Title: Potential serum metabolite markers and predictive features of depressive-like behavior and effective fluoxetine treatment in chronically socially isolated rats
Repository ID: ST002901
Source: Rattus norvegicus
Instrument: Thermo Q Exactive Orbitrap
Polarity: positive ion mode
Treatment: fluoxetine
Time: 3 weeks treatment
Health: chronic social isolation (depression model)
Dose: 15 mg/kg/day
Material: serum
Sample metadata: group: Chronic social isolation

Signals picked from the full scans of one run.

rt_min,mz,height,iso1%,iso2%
1.10,206.1173,1.3e5,-,-
1.10,222.1484,1.1e5,-,-
1.16,223.1688,1.4e6,-,-
1.16,386.1354,6.4e5,-,-
1.16,137.0707,2.3e5,-,-
1.16,207.0381,2.2e5,-,-
1.16,389.1355,3.9e4,-,-
1.21,150.0912,1.2e5,-,-
1.21,216.1015,1.1e5,-,-
1.27,183.1013,8.6e5,-,-
1.27,301.2155,4.6e5,-,-
1.27,151.0863,2.8e5,-,-
1.27,111.0551,2.1e5,-,-
1.27,158.0961,8.9e4,-,-
1.33,335.2206,4.6e5,-,-
1.33,353.2311,1.0e5,-,-
1.39,268.1534,1.4e6,-,-
1.39,223.0515,1.3e6,-,-
1.39,196.0964,7.8e5,-,-
1.39,166.0859,7.4e5,-,-
1.39,351.2155,6.8e5,-,-
1.39,106.0649,6.3e5,-,-
1.39,205.0410,5.3e5,-,-
1.39,341.2101,5.0e5,-,-
1.39,177.0461,4.5e5,-,-
1.39,252.1586,4.1e5,-,-
1.39,225.0486,3.7e5,-,-
1.39,200.1276,3.5e5,-,-
1.39,227.1384,3.4e5,-,-
1.39,214.1432,3.0e5,-,-
1.39,165.1019,3.0e5,-,-
1.39,270.1690,2.9e5,-,-
1.39,202.1433,2.7e5,-,-
1.39,267.1699,2.6e5,-,-
1.39,161.0706,2.6e5,-,-
1.39,251.0841,2.6e5,-,-
1.39,333.2051,2.6e5,-,-
1.39,255.1117,2.5e5,-,-
1.39,120.0805,2.5e5,-,-
1.39,235.1686,2.4e5,-,-
1.39,244.1536,2.3e5,-,-
1.39,322.2003,2.3e5,-,-
1.39,317.2100,2.2e5,-,-
1.39,268.1898,2.2e5,-,-
1.39,168.1015,2.2e5,-,-
1.39,154.0859,2.1e5,-,-
1.39,180.1015,2.0e5,-,-
1.39,163.0305,2.0e5,-,-
1.39,254.1742,1.9e5,-,-
1.39,230.1382,1.9e5,-,-
1.39,208.0963,1.9e5,-,-
1.39,296.1846,1.8e5,-,-
1.39,324.2158,1.7e5,-,-
1.39,228.1224,1.6e5,-,-
1.39,222.1121,1.5e5,-,-
1.39,264.1586,1.4e5,-,-
1.39,242.1378,1.4e5,-,-
1.39,238.0623,1.4e5,-,-
1.39,254.1378,1.3e5,-,-
1.39,286.1639,1.3e5,-,-
1.39,221.1279,1.2e5,-,-
1.39,155.0699,1.2e5,-,-
1.39,226.1067,1.2e5,-,-
1.39,195.1126,1.1e5,-,-
1.39,151.1114,1.1e5,-,-
1.39,357.2048,1.1e5,-,-
1.39,121.0646,9.4e4,-,-
1.39,198.0756,8.6e4,-,-
1.39,237.1478,8.5e4,-,-
1.39,155.1175,8.4e4,-,-
1.39,269.1377,8.3e4,-,-
1.39,300.1797,7.7e4,-,-
1.39,211.1323,6.7e4,-,-
1.39,359.2206,6.6e4,-,-
1.39,372.2175,6.6e4,-,-
1.39,255.1581,6.4e4,-,-
1.39,235.1323,6.3e4,-,-
1.39,145.1009,5.8e4,-,-
1.39,304.1744,5.4e4,-,-
1.39,277.1438,5.2e4,-,-
1.39,179.1063,5.0e4,-,-
1.39,368.2418,5.0e4,-,-
1.39,267.1585,4.7e4,-,-
1.39,135.0802,4.5e4,-,-
1.44,140.1067,9.7e5,-,-
1.44,212.1487,7.0e5,-,-
1.44,151.0962,6.2e5,-,-
1.44,134.0961,5.7e5,-,-
1.44,168.1227,3.5e5,-,-
1.44,184.0965,3.1e5,-,-
1.44,563.2638,3.0e5,-,-
1.44,170.1171,2.5e5,-,-
1.44,162.0910,2.4e5,-,-
1.44,158.1173,2.2e5,-,-
1.44,131.0893,2.8e4,-,-
1.44,86.0234,2.3e4,-,-
1.49,256.1748,1.5e6,-,-
1.49,226.1432,4.0e5,-,-
1.49,214.1069,1.3e5,-,-
1.55,125.0707,1.4e6,-,-
1.55,60.0445,1.1e6,-,-
1.55,174.0546,1.1e6,-,-
1.55,158.0809,8.5e5,-,-
1.55,344.2268,7.6e5,-,-
1.55,186.1121,7.4e5,-,-
1.55,160.0965,6.1e5,-,-
1.55,89.0707,4.4e5,-,-
1.55,212.1276,4.0e5,-,-
1.55,152.0703,3.3e5,-,-
1.55,188.0701,2.9e5,-,-
1.55,155.0811,2.8e5,-,-
1.55,209.0916,2.7e5,-,-
1.55,198.1120,2.7e5,-,-
1.55,211.1072,2.6e5,-,-
1.55,172.0964,2.6e5,-,-
1.55,183.1125,2.5e5,-,-
1.55,101.0707,2.4e5,-,-
1.55,140.0703,2.2e5,-,-
1.55,367.2105,2.2e5,-,-
1.55,144.1016,2.1e5,-,-
1.55,142.0860,2.1e5,-,-
1.55,156.1016,2.0e5,-,-
1.55,167.0812,2.0e5,-,-
1.55,244.1173,1.9e5,-,-
1.55,136.0754,1.8e5,-,-
1.55,125.0958,1.8e5,-,-
1.55,220.0962,1.5e5,-,-
1.55,205.0967,1.4e5,-,-
1.55,191.0810,1.1e5,-,-
1.55,216.1225,1.0e5,-,-
1.55,206.1171,1.0e5,-,-
1.55,204.1226,1.0e5,-,-
1.55,233.1203,4.3e4,-,-
1.55,167.0700,4.2e4,-,-
1.60,169.0968,9.4e5,-,-
1.60,130.0649,9.0e5,-,-
1.60,247.1069,7.7e5,-,-
1.60,118.0860,7.7e5,-,-
1.60,213.1228,6.8e5,-,-
1.60,164.0702,5.3e5,-,-
1.60,141.0655,4.6e5,-,-
1.60,170.0808,3.4e5,-,-
1.60,208.1327,2.9e5,-,-
1.60,181.0967,2.8e5,-,-
1.60,112.0755,2.3e5,-,-
1.60,301.1174,2.3e5,-,-
1.60,110.0598,2.3e5,-,-
1.60,225.1227,2.1e5,-,-
1.60,128.0703,2.0e5,-,-
1.60,119.0602,1.7e5,-,-
1.60,148.0753,1.4e5,-,-
1.60,391.2102,1.0e5,-,-
1.60,126.0546,1.0e5,-,-
1.60,144.0652,8.9e4,-,-
1.60,355.1890,8.8e4,-,-
1.60,76.0392,8.3e4,-,-
1.60,373.1997,8.2e4,-,-
1.65,219.1122,1.2e6,-,-
1.65,242.0749,1.2e6,-,-
1.65,297.1436,1.1e6,16,22
1.65,388.2527,6.7e5,-,-
1.65,132.0652,6.2e5,-,-
1.65,160.0753,5.8e5,-,-
1.65,241.0811,5.3e5,-,-
1.65,79.0211,4.7e5,-,-
1.65,189.0939,3.7e5,-,-
1.65,128.1067,3.3e5,-,-
1.65,148.1117,3.1e5,-,-
1.65,223.0514,3.0e5,-,-
1.65,251.1381,2.8e5,-,-
1.65,237.1226,2.7e5,-,-
1.65,174.1121,2.4e5,-,-
1.65,177.1018,2.1e5,-,-
1.65,114.0547,1.5e5,-,-
1.65,122.0598,1.1e5,-,-
1.65,182.0808,9.9e4,-,-
1.65,135.0913,8.4e4,-,-
1.65,83.0799,5.0e4,-,-
1.65,384.3460,4.7e4,-,-
1.71,144.9819,1.5e6,5,-
1.71,104.0703,5.2e5,-,-
1.71,151.0862,2.8e5,-,-
1.71,601.2638,2.1e5,-,-
1.71,412.2140,1.5e5,-,-
1.71,139.0493,9.6e4,-,-
1.76,202.1069,8.7e5,-,-
1.76,184.0964,5.0e5,-,-
1.76,432.2791,4.7e5,-,-
1.76,149.1071,2.8e5,-,-
1.76,366.3351,1.7e5,-,-
1.76,323.0574,1.7e5,-,-
1.76,171.1124,1.5e5,-,-
1.76,187.1437,1.3e5,-,-
1.82,178.0629,5.9e5,-,-
1.82,205.1330,5.5e5,-,-
1.82,135.0549,4.3e5,-,-
1.82,269.0945,4.0e5,-,-
1.82,114.0911,3.7e5,-,-
1.82,178.0890,3.3e5,-,-
1.82,168.0649,2.1e5,-,-
